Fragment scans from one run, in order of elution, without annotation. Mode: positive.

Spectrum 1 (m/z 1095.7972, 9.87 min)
[158.9661, 46] [216.9259, 21] [218.9208, 13] [226.9112, 10] [226.9545, 100] [284.8705, 9] [307.2601, 10] [309.2251, 10] [362.9155, 13] [370.1954, 9] [392.9450, 12] [437.1962, 17] [686.9335, 9] [750.8231, 9] [959.6964, 15] [1091.7537, 10] [1093.7323, 14]

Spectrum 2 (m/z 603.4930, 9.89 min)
[319.2058, 2] [333.2342, 6] [334.2317, 2] [335.1868, 2] [345.2386, 6] [347.2521, 100] [347.3407, 2] [348.2079, 2] [348.2581, 22] [349.2627, 7] [370.2509, 2] [468.1050, 2] [601.2775, 2] [601.4455, 5] [601.4684, 7] [601.5162, 3] [603.4932, 98]

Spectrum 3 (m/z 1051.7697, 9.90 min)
[158.9660, 5] [205.0958, 3] [216.9158, 3] [226.9512, 13] [270.9733, 3] [352.8898, 3] [362.9276, 4] [409.2152, 3] [721.5303, 3] [723.5415, 3] [848.6566, 2] [911.6620, 3] [981.7100, 3] [1047.7810, 3] [1048.3977, 3] [1048.6271, 3] [1048.6765, 5] [1049.7195, 4] [1049.7777, 3] [1051.7598, 100]

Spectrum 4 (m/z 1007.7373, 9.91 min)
[158.9671, 10] [216.9274, 3] [226.9549, 30] [227.9336, 2] [294.9228, 2] [294.9415, 2] [307.2574, 1] [309.2814, 2] [310.2768, 1] [331.1132, 2] [345.1884, 2] [359.0532, 1] [362.9347, 1] [378.1260, 2] [395.1448, 2] [486.3235, 2] [583.3499, 1] [617.4363, 1] [647.5129, 1] [685.4459, 2] [873.6525, 1] [936.6992, 1] [937.6880, 2] [945.6751, 2] [1003.6761, 4] [1004.5967, 2] [1004.7007, 6] [1005.6401, 3] [1005.6832, 3] [1007.7428, 100]

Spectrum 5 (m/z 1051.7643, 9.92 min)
[158.9644, 10] [206.8960, 4] [216.9141, 8] [226.9508, 18] [276.2042, 4] [294.9485, 6] [307.2460, 4] [345.2487, 4] [352.8937, 4] [362.9170, 4] [430.8260, 5] [685.4378, 4] [912.5799, 4] [913.6714, 4] [918.6099, 4] [985.6503, 6] [1046.7714, 4] [1047.7209, 4] [1049.6538, 4] [1051.7714, 100]

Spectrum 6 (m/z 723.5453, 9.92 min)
[129.9947, 3] [175.0193, 2] [216.9271, 3] [239.0888, 2] [277.2238, 3] [293.0750, 2] [319.1856, 2] [319.2416, 4] [335.2554, 3] [411.2908, 5] [441.2532, 3] [441.2978, 2] [443.2735, 3] [589.4690, 3] [605.5444, 5] [651.4284, 2] [653.4642, 3] [653.5156, 6] [685.2471, 3] [685.3207, 8] [685.4326, 100] [685.7054, 3] [686.3416, 5] [686.4380, 34] [703.4358, 2] [721.5417, 15] [721.6787, 2] [723.5442, 46]

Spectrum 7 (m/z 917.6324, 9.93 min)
[135.0047, 11] [158.9713, 6] [200.1502, 4] [216.9259, 5] [217.0814, 4] [221.1550, 4] [226.9555, 9] [247.0262, 4] [306.1151, 4] [333.1084, 8] [334.1007, 4] [351.1031, 20] [352.0757, 4] [375.2109, 5] [433.2355, 4] [439.3018, 4] [589.5144, 5] [607.3472, 4] [633.3890, 5] [661.4492, 4] [780.5825, 4] [781.5027, 6] [784.4912, 5] [784.9681, 4] [801.5287, 5] [802.5380, 7] [805.5032, 5] [857.6075, 14] [858.6276, 5] [859.5782, 5] [914.6011, 6] [914.6592, 13] [915.5515, 5] [915.6085, 10] [915.6590, 13] [917.6371, 100]

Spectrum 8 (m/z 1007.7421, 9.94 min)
[158.9701, 9] [195.1305, 1] [226.9542, 49] [294.9465, 5] [303.1153, 1] [308.2645, 2] [335.3066, 1] [349.1488, 2] [362.9254, 2] [377.1234, 3] [395.1404, 2] [430.8962, 2] [498.8893, 2] [584.4013, 1] [617.4482, 1] [639.9990, 1] [666.5156, 2] [873.5807, 2] [875.5726, 1] [943.6342, 1] [1003.6923, 4] [1003.7646, 1] [1004.6100, 2] [1004.6813, 3] [1004.7343, 5] [1005.6893, 5] [1005.7764, 2] [1007.7415, 100]

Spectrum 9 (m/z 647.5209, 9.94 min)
[125.0993, 4] [216.9236, 3] [223.1359, 7] [229.1790, 3] [277.2242, 4] [283.1174, 3] [331.1156, 3] [331.2266, 13] [332.2355, 5] [334.2400, 3] [337.2236, 5] [351.2405, 5] [362.2439, 3] [363.2466, 31] [364.2552, 5] [377.2193, 4] [377.2699, 5] [389.2601, 8] [391.2383, 4] [391.2898, 12] [644.5057, 3] [645.4819, 5] [645.5115, 6] [647.5204, 100]

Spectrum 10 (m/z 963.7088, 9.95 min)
[135.0029, 1] [149.1370, 1] [158.9733, 2] [184.8908, 1] [226.9145, 2] [226.9521, 11] [252.8654, 1] [303.1055, 1] [316.8624, 1] [336.9940, 1] [522.3818, 1] [575.4333, 1] [824.6310, 1] [830.6542, 1] [959.6742, 1] [959.7244, 1] [960.6093, 1] [961.6903, 3] [963.7129, 100]

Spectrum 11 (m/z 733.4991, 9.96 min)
[221.1143, 4] [243.9368, 4] [278.2256, 5] [279.2296, 6] [409.2676, 28] [410.2758, 10] [411.2837, 33] [412.2972, 6] [413.2747, 5] [421.3014, 4] [425.2799, 4] [440.9079, 4] [475.3044, 7] [531.4467, 4] [665.2577, 4] [665.5101, 100] [666.4066, 10] [666.5204, 34] [667.2939, 7] [667.5267, 93] [668.4178, 7] [668.5247, 32] [669.4505, 6] [669.5312, 8] [691.5529, 5] [731.0555, 4] [731.3169, 5] [731.5346, 15]

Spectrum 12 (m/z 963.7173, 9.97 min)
[158.9724, 3] [226.9550, 9] [299.1792, 2] [310.2709, 1] [315.1888, 1] [337.2885, 1] [420.8808, 1] [651.4061, 1] [667.4785, 1] [667.5308, 1] [700.2731, 1] [959.6876, 1] [959.7608, 1] [960.6532, 1] [961.5983, 1] [961.6552, 1] [963.7156, 100]

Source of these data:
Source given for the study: animalia
Instrument: maXis
Preparation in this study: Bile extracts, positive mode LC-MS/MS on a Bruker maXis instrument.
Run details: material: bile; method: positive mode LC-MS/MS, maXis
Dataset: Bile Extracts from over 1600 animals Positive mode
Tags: Bile Acids, Animals, Bile Salts
